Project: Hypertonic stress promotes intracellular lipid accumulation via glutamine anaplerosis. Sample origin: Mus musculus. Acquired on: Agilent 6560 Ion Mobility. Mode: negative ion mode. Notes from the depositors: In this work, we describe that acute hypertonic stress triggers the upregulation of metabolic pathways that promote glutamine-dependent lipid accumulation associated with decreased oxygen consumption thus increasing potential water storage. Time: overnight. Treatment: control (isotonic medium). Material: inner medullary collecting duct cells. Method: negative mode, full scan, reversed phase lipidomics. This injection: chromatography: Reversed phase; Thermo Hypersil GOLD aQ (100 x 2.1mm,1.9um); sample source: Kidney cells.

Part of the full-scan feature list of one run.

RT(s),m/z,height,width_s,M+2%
1196,242.990,1.6e4,28,-
1196,238.995,8.8e3,20,-
1197,230.995,1.3e4,9,-
1197,305.020,1.2e4,35,-
1198,893.055,1.2e4,451,-
1198,243.004,1.0e4,11,-
1199,242.988,1.6e4,18,-
1199,583.028,1.6e4,300,-
1200,369.005,1.9e4,45,-
1200,809.047,1.3e4,453,-
1200,292.997,1.2e4,41,-
1200,989.062,1.0e4,442,-
1201,421.013,1.6e4,444,-
1201,305.006,1.4e4,21,-
1202,483.018,1.7e4,313,-
1202,304.997,1.5e4,35,-
1202,271.004,1.1e4,9,-
1203,369.033,1.1e4,13,-
1204,441.011,1.5e4,249,-
1204,255.001,1.0e4,7,-
1204,205.006,8.7e3,7,-
1205,1167.077,7.9e3,87,-
1206,253.008,8.3e3,23,-
1206,187.097,7.8e3,16,-
1207,337.027,1.2e4,6,-
1207,270.998,1.2e4,9,-
1208,311.002,1.1e4,11,-
1208,127.040,7.8e3,15,-
1209,401.009,1.9e4,117,-
1210,331.003,1.8e4,293,-
1210,299.149,8.8e3,11,-
1212,1043.065,1.0e4,389,-
1212,487.019,1.9e4,444,-
1213,283.001,1.4e4,15,-
1214,281.000,1.7e4,159,-
1214,264.995,1.4e4,9,-
1214,212.997,1.1e4,201,-
1214,1199.082,7.6e3,109,-
1215,262.994,1.4e4,15,-
1215,263.010,1.2e4,15,-
1215,252.991,1.1e4,263,-
1216,743.041,1.4e4,450,-
1216,251.002,1.1e4,15,-
1216,127.040,9.0e3,13,-
1217,257.175,8.5e3,45,-
1218,212.996,9.7e3,11,-
1218,1042.064,7.5e3,28,-
1219,321.007,1.6e4,252,-
1219,429.016,1.5e4,171,-
1219,299.149,7.8e3,22,-
1220,241.007,1.5e4,75,-
1220,234.999,1.0e4,267,-
1222,405.014,2.1e4,447,-
1222,336.999,1.4e4,12,-
1222,737.042,1.4e4,449,-
1222,373.186,8.9e3,108,-
1223,265.009,1.1e4,46,-
1224,271.004,1.2e4,16,-
1224,1012.059,7.7e3,59,-
1226,627.031,1.5e4,447,-
1226,471.016,1.5e4,447,-
1226,607.031,1.4e4,450,-
1226,1015.062,1.1e4,426,-
1227,1013.063,1.2e4,436,-
1228,289.006,1.7e4,322,-
1228,1163.076,7.9e3,184,-
1229,254.995,1.5e4,8,-
1229,431.228,8.1e3,25,-
1230,411.013,1.5e4,443,-
1230,221.002,7.9e3,53,-
1231,337.007,1.4e4,29,-
1231,293.000,1.1e4,28,-
1231,220.985,1.1e4,290,-
1231,238.995,8.6e3,40,-
1232,264.996,1.4e4,8,-
1232,255.004,1.2e4,7,-
1232,311.004,1.1e4,177,-
1232,199.000,9.9e3,191,-
1232,243.004,9.7e3,17,-
1232,170.987,9.2e3,28,-
1233,339.007,2.0e4,444,-
1233,214.996,1.1e4,150,-
1233,207.004,8.3e3,16,-
1235,242.987,1.4e4,14,-
1235,266.988,1.1e4,10,-
1235,279.000,1.1e4,10,-
1235,178.994,9.4e3,206,-
1236,1201.083,8.1e3,16,-
1237,1245.083,7.7e3,11,-
1238,204.991,2.0e4,288,-
1238,200.998,7.6e3,24,-
1240,397.014,1.4e4,22,-
1241,383.011,2.0e4,446,-
1241,315.007,1.4e4,67,-
1241,239.011,8.0e3,15,-
1241,207.000,8.0e3,13,-
1242,579.028,1.9e4,442,-
1242,531.021,1.6e4,321,-
1242,186.999,1.2e4,288,-
1242,116.996,8.2e3,28,-
